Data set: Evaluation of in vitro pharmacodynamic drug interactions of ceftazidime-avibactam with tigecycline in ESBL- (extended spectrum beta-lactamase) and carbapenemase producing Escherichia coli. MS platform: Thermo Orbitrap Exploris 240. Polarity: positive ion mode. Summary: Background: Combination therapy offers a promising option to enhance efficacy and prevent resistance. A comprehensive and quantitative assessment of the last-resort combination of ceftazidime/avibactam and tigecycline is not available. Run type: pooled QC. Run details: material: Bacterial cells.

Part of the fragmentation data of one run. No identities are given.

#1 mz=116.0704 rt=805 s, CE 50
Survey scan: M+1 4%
m/z (Th)|Height
70.0650|1.000
116.0705|0.203

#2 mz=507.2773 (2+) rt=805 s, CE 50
m/z (Th)|Height
112.0874|0.249
115.0870|0.344
143.0817|0.356
143.1181|0.952
152.0822|0.193
171.0767|0.224
197.1032|0.181
228.4093|0.410
272.6693|0.148
392.7045|0.134
413.7121|0.982
414.2166|0.190
422.2246|0.439
507.2808|1.000
713.3688|0.229
801.4258|0.134
826.4145|0.628
843.4425|0.146

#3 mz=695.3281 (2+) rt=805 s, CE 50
m/z (Th)|Height
171.0762|0.166
177.7398|0.119
201.4136|0.133
228.4173|1.000
280.8097|0.130
440.1916|0.112
582.3003|0.323
695.3280|0.658
950.4600|0.152
995.7348|0.142

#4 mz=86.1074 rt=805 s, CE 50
m/z (Th)|Height
41.0385|0.303
44.0495|0.167
69.0698|1.000

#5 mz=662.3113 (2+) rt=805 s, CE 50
m/z (Th)|Height
227.4195|0.108
228.4231|1.000
658.4412|0.115
720.9332|0.122
809.0932|0.119
933.9628|0.113
1101.0188|0.135
1290.3834|0.126

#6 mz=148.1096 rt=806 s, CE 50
m/z (Th)|Height
56.0494|0.026
57.0528|0.015
68.0574|0.015
84.0443|0.022
84.0807|0.309
85.0839|1.000
130.0859|0.014
131.0897|0.192

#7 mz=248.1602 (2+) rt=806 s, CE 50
m/z (Th)|Height
54.4450|0.096
54.8282|0.121
60.5752|0.092
70.0651|0.846
74.0600|0.395
84.0806|1.000
107.6938|0.099
110.0712|0.317
129.1022|0.337
130.0861|0.369
138.4317|0.119
147.1131|0.231
156.0760|0.238
228.3996|0.698
228.4323|0.995
342.7999|0.105
446.6486|0.110

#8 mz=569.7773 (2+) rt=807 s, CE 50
m/z (Th)|Height
147.6559|0.074
166.7826|0.073
171.0776|0.083
228.4175|1.000
372.2241|0.090
635.4328|0.080
913.4478|0.085

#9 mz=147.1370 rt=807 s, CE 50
m/z (Th)|Height
56.0494|0.024
67.0541|0.018
84.0806|1.000
130.0862|0.175

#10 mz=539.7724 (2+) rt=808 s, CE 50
m/z (Th)|Height
152.9421|0.187
191.7272|0.177
228.3244|0.172
228.3797|0.264
228.4240|1.000
324.0136|0.164
324.1044|0.170
504.2502|0.196
539.7761|0.365
677.3502|0.174
953.0270|0.184

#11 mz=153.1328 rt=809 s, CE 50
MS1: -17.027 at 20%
m/z (Th)|Height
59.0594|0.050
89.0975|1.000
100.1073|0.055
136.1062|0.124

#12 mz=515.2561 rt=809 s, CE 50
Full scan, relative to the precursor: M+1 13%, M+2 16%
m/z (Th)|Height
70.0650|1.000
276.0543|0.112
440.0657|0.137

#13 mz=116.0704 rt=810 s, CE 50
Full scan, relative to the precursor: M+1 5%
m/z (Th)|Height
70.0650|1.000
116.0704|0.191

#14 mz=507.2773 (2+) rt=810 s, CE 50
m/z (Th)|Height
115.0866|0.118
143.0822|0.148
143.1178|0.472
228.3984|0.548
228.4312|1.000
319.6388|0.109
413.7118|0.290
422.2275|0.325
507.2760|0.667
826.4178|0.334

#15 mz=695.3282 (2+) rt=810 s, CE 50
m/z (Th)|Height
171.0767|0.245
175.1177|0.162
176.7284|0.132
204.2265|0.137
228.4051|0.798
228.4360|0.331
236.5733|0.138
254.5558|0.141
533.0815|0.159
582.2988|0.238
601.8853|0.138
695.3354|1.000
754.7639|0.149
785.8489|0.145
950.4714|0.263
1377.4174|0.155

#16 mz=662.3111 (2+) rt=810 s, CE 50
m/z (Th)|Height
187.1080|0.141
228.4168|1.000
505.2542|0.159

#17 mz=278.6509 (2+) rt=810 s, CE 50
m/z (Th)|Height
62.0967|0.163
70.0650|1.000
73.2907|0.165
92.0528|0.176
94.6546|0.164
112.0873|0.217
116.0709|0.219
120.0803|0.325
124.0121|0.170
125.0713|0.338
153.0654|0.932
158.0919|0.188
175.1186|0.385
195.0767|0.481
228.3700|0.161
228.4237|0.660
303.1795|0.281
401.6107|0.178

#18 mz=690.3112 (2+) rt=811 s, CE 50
m/z (Th)|Height
143.0813|0.171
154.3515|0.114
187.1079|0.306
202.2726|0.111
228.4026|1.000
228.4354|0.718
311.4079|0.117
332.0804|0.115
339.3501|0.119
428.6843|0.120
454.2364|0.158
496.8939|0.135

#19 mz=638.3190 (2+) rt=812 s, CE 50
m/z (Th)|Height
167.0720|0.118
212.6086|0.117
228.4176|1.000
229.4118|0.132
636.3918|0.119
748.3034|0.123
1090.5046|0.208

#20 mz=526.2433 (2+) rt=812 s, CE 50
m/z (Th)|Height
110.0717|0.274
127.0868|0.336
170.9607|0.309
189.0874|0.423
228.4075|1.000
228.4337|0.467
499.2202|0.364
766.3395|0.483

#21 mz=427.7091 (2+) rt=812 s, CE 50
m/z (Th)|Height
155.0456|0.701
228.4035|1.000
483.1976|0.783
507.3972|0.479
555.7653|0.434
573.3090|0.463

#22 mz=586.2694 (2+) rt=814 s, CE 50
m/z (Th)|Height
127.0870|0.248
129.1031|0.133
129.2951|0.130
228.3636|0.144
228.4168|1.000
228.4641|0.207
286.7783|0.138
404.2036|0.136
419.2755|0.154
570.3959|0.162

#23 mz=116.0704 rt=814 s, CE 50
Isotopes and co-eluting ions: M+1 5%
m/z (Th)|Height
70.0650|1.000
116.0705|0.210

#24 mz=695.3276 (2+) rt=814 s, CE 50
m/z (Th)|Height
151.0887|0.183
171.0756|0.219
176.2308|0.177
207.7141|0.185
228.4285|1.000
465.2123|0.175
546.4351|0.198
641.3944|0.217
695.3317|0.627
754.7409|0.211
814.5363|0.183
866.7036|0.177

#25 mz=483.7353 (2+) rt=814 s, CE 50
m/z (Th)|Height
152.1074|0.296
158.9594|0.250
180.8959|0.238
228.3995|0.664
228.4310|1.000
236.7617|0.256
242.3802|0.261
627.4662|0.276
848.4500|0.361

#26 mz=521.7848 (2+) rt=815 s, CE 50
m/z (Th)|Height
119.0612|0.078
129.1027|0.173
137.0960|0.064
145.4919|0.069
155.0814|0.061
158.2807|0.064
228.4112|1.000
257.8783|0.074
693.3738|0.081

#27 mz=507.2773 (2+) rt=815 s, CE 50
m/z (Th)|Height
143.1183|0.157
228.4270|1.000
453.6184|0.157
507.2739|0.246

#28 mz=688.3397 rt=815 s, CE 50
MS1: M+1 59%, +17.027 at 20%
m/z (Th)|Height
86.0599|1.000
277.8034|0.834
305.3745|0.850
341.2455|0.839

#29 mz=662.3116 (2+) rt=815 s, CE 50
m/z (Th)|Height
143.0806|0.320
187.1068|0.299
228.3948|0.366
228.4253|1.000
235.2967|0.206
907.3482|0.244
912.4448|0.311

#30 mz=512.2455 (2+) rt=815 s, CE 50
m/z (Th)|Height
107.4482|0.180
110.0712|0.254
208.1077|0.176
213.0962|0.163
228.4003|0.720
228.4324|1.000
372.9467|0.159
682.3617|0.206

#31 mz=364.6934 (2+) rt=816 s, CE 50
m/z (Th)|Height
86.0602|0.310
228.4171|1.000
515.6299|0.096
532.5081|0.112

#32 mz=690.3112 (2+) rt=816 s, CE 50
m/z (Th)|Height
143.0815|0.267
171.0761|0.355
187.1079|0.590
228.3982|0.359
228.4294|1.000
245.3732|0.186
454.2340|0.243
948.1310|0.194
1160.8818|0.219

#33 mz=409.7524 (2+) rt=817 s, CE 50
m/z (Th)|Height
88.6070|0.204
129.1023|0.850
140.0708|0.414
179.3110|0.199
203.1023|0.270
228.4174|1.000
230.1500|0.220
231.0972|0.238
376.2555|0.218
809.5152|0.228

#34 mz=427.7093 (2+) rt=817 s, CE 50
m/z (Th)|Height
115.0870|0.478
127.0868|0.450
129.1024|0.365
155.0459|0.651
228.4007|0.426
228.4273|0.513
311.1428|0.241
385.1976|0.200
386.1794|0.262
411.2106|0.409
483.1934|1.000
554.2303|0.295
611.2563|0.709

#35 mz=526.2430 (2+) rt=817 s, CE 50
m/z (Th)|Height
110.0715|0.457
150.0361|0.146
167.4317|0.156
171.0763|0.226
189.0870|0.255
223.1553|0.236
228.4182|1.000
231.0058|0.141
286.1409|0.221
337.2906|0.138
361.5463|0.165
389.3250|0.153
628.8043|0.181
766.3478|0.519

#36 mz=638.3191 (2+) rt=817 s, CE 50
m/z (Th)|Height
218.6239|0.314
228.4164|1.000
269.1182|0.269
347.0674|0.321

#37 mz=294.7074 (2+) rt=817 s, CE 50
m/z (Th)|Height
72.0806|0.863
78.9658|0.139
84.0804|1.000
86.0965|0.639
99.3426|0.131
123.8129|0.116
125.2793|0.118
129.1021|0.690
217.1789|0.120
228.3998|0.409
228.4319|0.692
240.1004|0.138
320.7764|0.118
331.3472|0.126

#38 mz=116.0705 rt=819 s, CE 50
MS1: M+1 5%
m/z (Th)|Height
70.0650|1.000
116.0704|0.218

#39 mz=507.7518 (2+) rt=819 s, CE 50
m/z (Th)|Height
228.0209|0.082
228.4066|1.000
228.4384|0.310
247.8461|0.081
258.9715|0.079
262.9558|0.086
299.6968|0.078
547.0259|0.086
582.5134|0.078
847.3659|0.076

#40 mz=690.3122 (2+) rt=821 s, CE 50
m/z (Th)|Height
171.0760|0.127
183.0793|0.116
187.1074|0.159
202.6866|0.123
228.4174|1.000
345.6854|0.126
698.0378|0.110

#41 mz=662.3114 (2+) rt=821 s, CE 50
m/z (Th)|Height
228.4150|1.000
413.7661|0.227
505.2580|0.241

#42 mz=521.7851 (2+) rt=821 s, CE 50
m/z (Th)|Height
129.1025|0.183
168.8623|0.071
201.3558|0.091
228.4229|1.000
465.5622|0.104
556.9701|0.085
872.0338|0.093
1019.1724|0.111

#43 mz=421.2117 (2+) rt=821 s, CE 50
m/z (Th)|Height
221.2295|0.117
228.4012|1.000
228.4336|0.947
244.3662|0.122
622.3856|0.131
685.5058|0.105
708.4949|0.124

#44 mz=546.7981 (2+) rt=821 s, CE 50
m/z (Th)|Height
117.8771|0.143
121.4513|0.124
127.0872|0.257
155.0815|0.173
222.3152|0.154
228.4171|1.000
270.3203|0.158
301.5388|0.150
453.1660|0.142
766.6525|0.151

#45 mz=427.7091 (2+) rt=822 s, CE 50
m/z (Th)|Height
130.0863|0.399
155.0453|0.516
201.7448|0.397
218.8371|0.316
222.2393|0.368
228.4099|0.712
294.3318|0.416
316.5200|0.427
411.2060|0.418
483.1961|1.000
526.5909|0.394
583.2592|0.438
611.2579|0.686

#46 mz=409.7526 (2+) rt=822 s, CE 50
m/z (Th)|Height
86.0964|0.088
88.7461|0.071
109.3158|0.070
129.1023|0.212
147.8395|0.061
153.7019|0.066
203.1027|0.087
228.4048|1.000
228.4368|0.482

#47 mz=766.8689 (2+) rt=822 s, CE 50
m/z (Th)|Height
198.7929|0.171
226.0599|0.190
228.4035|1.000
228.4350|0.576
375.0330|0.195
393.4104|0.178
516.9379|0.185
832.6674|0.187
1090.5216|0.482

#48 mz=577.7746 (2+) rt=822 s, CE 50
m/z (Th)|Height
125.0292|0.198
129.1023|0.272
228.4041|1.000
228.4352|0.544
681.6443|0.256
788.5081|0.220

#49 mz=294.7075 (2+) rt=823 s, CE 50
m/z (Th)|Height
72.0807|1.000
73.7693|0.058
84.0807|0.773
86.0963|0.577
123.9543|0.057
129.1022|0.593
130.0860|0.069
148.0659|0.071
185.1648|0.091
187.1420|0.072
228.3989|0.133
228.4292|0.298
275.2080|0.074
376.2597|0.078

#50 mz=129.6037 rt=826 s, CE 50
m/z (Th)|Height
55.0542|0.012
56.0494|0.031
84.0444|0.039
84.0807|1.000

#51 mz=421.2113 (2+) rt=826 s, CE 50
m/z (Th)|Height
92.3139|0.104
107.4954|0.113
128.3013|0.137
197.1041|0.150
200.8369|0.110
203.3643|0.109
228.4179|1.000
534.7204|0.125
640.3971|0.124
655.2998|0.121

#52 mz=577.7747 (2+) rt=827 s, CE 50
m/z (Th)|Height
129.1023|0.264
147.1136|0.142
151.2721|0.155
171.0757|0.175
212.7262|0.131
228.4179|1.000
311.3744|0.127
388.2204|0.139
513.7516|0.139

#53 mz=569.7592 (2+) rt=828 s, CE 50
m/z (Th)|Height
138.5183|0.351
171.0760|0.397
206.5052|0.348
228.4073|1.000
306.9217|0.370

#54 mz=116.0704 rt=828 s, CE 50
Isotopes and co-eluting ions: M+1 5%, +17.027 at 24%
m/z (Th)|Height
70.0650|1.000
116.0705|0.208

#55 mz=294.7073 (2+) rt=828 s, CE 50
m/z (Th)|Height
69.0698|0.046
72.0806|1.000
73.0838|0.029
74.0597|0.032
84.0442|0.032
84.0807|0.678
86.0963|0.563
129.1022|0.600
130.0862|0.062
147.1123|0.065
149.8289|0.028
183.9395|0.025
185.1649|0.061
228.4073|0.064
230.1499|0.101
275.2070|0.046
376.2564|0.044
467.1326|0.025

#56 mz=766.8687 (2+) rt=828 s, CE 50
m/z (Th)|Height
166.4528|0.116
171.0763|0.120
186.1256|0.119
201.5850|0.145
213.9320|0.141
224.5844|0.120
228.3987|0.581
228.4311|1.000
236.4095|0.120
318.0706|0.122
451.9612|0.122
472.3328|0.131
520.7637|0.150
757.9064|0.155
1090.5046|0.211
1091.5000|0.167
1259.7942|0.140

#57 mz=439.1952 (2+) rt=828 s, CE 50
m/z (Th)|Height
101.0208|0.071
115.0859|0.085
118.7665|0.068
124.0393|0.462
129.1027|0.082
228.4173|1.000
371.5891|0.084
631.8926|0.080
673.3307|0.204

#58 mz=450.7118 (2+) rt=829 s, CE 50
m/z (Th)|Height
115.0867|0.607
132.2738|0.402
187.1061|0.426
221.5878|0.455
228.4279|1.000
235.5644|0.389
327.8649|0.400
714.3114|0.530

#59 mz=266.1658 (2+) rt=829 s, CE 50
m/z (Th)|Height
61.8316|0.042
63.8303|0.042
64.2546|0.044
70.0652|0.176
84.0807|1.000
86.0965|0.085
110.0711|0.398
112.0865|0.052
129.1024|0.057
141.3730|0.047
176.7864|0.046
228.4174|0.985
228.4423|0.070
249.1344|0.067
290.1455|0.094
364.0055|0.047
403.2301|0.110

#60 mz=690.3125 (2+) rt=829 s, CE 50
m/z (Th)|Height
143.0822|0.535
187.1085|0.997
198.0887|0.530
202.3572|0.549
228.4034|1.000
228.4328|0.904
264.0157|0.522
367.3747|0.448
1130.5626|0.492
1342.2380|0.508

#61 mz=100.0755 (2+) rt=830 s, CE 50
m/z (Th)|Height
55.0543|0.024
56.0494|0.160
72.0445|0.017
72.0807|0.025
82.0650|0.038
92.0998|0.015
94.8333|0.015
100.0756|1.000
119.2936|0.015
172.3831|0.015

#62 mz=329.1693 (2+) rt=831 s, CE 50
m/z (Th)|Height
70.0652|0.396
70.2750|0.149
84.0441|1.000
84.0809|0.426
85.1788|0.139
102.0545|0.155
129.1021|0.185
166.9557|0.123
218.1647|0.135
228.4094|0.701
238.3851|0.140
403.3932|0.146
417.2555|0.191
420.8852|0.146

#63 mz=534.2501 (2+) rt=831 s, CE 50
m/z (Th)|Height
115.4021|0.211
181.6490|0.247
228.4004|0.778
228.4326|1.000
257.5654|0.215
268.9125|0.244
481.2501|0.260
633.7570|0.264
751.9388|0.256

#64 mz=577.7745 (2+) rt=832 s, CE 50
m/z (Th)|Height
129.1026|0.240
155.1421|0.172
171.0762|0.378
228.3968|0.281
228.4272|1.000
234.8280|0.185
388.2171|0.241

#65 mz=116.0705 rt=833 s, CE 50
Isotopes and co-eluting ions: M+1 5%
m/z (Th)|Height
70.0650|1.000
116.0705|0.201

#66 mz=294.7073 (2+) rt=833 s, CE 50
m/z (Th)|Height
69.3151|0.067
70.0648|0.069
72.0807|1.000
84.0807|0.770
86.0964|0.482
129.1017|0.518
130.0862|0.071
147.1129|0.111
148.3125|0.072
156.1329|0.067
185.1655|0.108
228.4171|0.529
238.9790|0.079
376.2515|0.078
455.7574|0.064
519.8444|0.072

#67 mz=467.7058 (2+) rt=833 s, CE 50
m/z (Th)|Height
124.0392|1.000
134.4507|0.153
134.7390|0.150
143.0823|0.180
182.6310|0.160
228.4137|0.621
238.1059|0.135
330.8300|0.172
636.8250|0.173
730.3430|0.318

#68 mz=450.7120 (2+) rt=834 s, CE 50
m/z (Th)|Height
222.1544|0.381
228.4023|0.851
228.4313|1.000
299.4172|0.329

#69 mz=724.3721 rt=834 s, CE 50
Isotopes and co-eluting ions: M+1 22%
m/z (Th)|Height
86.0606|0.209
127.0868|0.365
169.1087|0.240
244.1307|0.280
707.3482|0.549
724.3746|1.000

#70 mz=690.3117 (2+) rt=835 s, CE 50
m/z (Th)|Height
143.0815|0.270
152.0839|0.093
155.0815|0.158
169.1083|0.125
171.0769|0.310
176.0204|0.100
187.1076|0.583
228.4177|1.000
357.1791|0.143
437.9421|0.099
448.1996|0.157
454.2285|0.302
624.2932|0.113
628.2688|0.247
798.3398|0.187
926.3928|0.130
1251.5500|0.113
1372.6276|0.096

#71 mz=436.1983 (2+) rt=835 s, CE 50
m/z (Th)|Height
162.4434|0.137
187.2865|0.143
228.4169|1.000
232.0545|0.133
324.0146|0.119
345.7816|0.150
449.7568|0.161
626.8270|0.131

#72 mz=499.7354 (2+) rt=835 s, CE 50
m/z (Th)|Height
155.8911|0.218
228.3835|0.468
228.4319|1.000
338.4095|0.243

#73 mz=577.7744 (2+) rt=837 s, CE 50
m/z (Th)|Height
183.4092|0.128
228.4015|1.000
228.4339|0.917
242.2000|0.131
282.6999|0.138
315.5849|0.127

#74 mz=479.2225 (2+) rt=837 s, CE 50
m/z (Th)|Height
129.1779|0.338
228.4227|1.000
445.9466|0.326
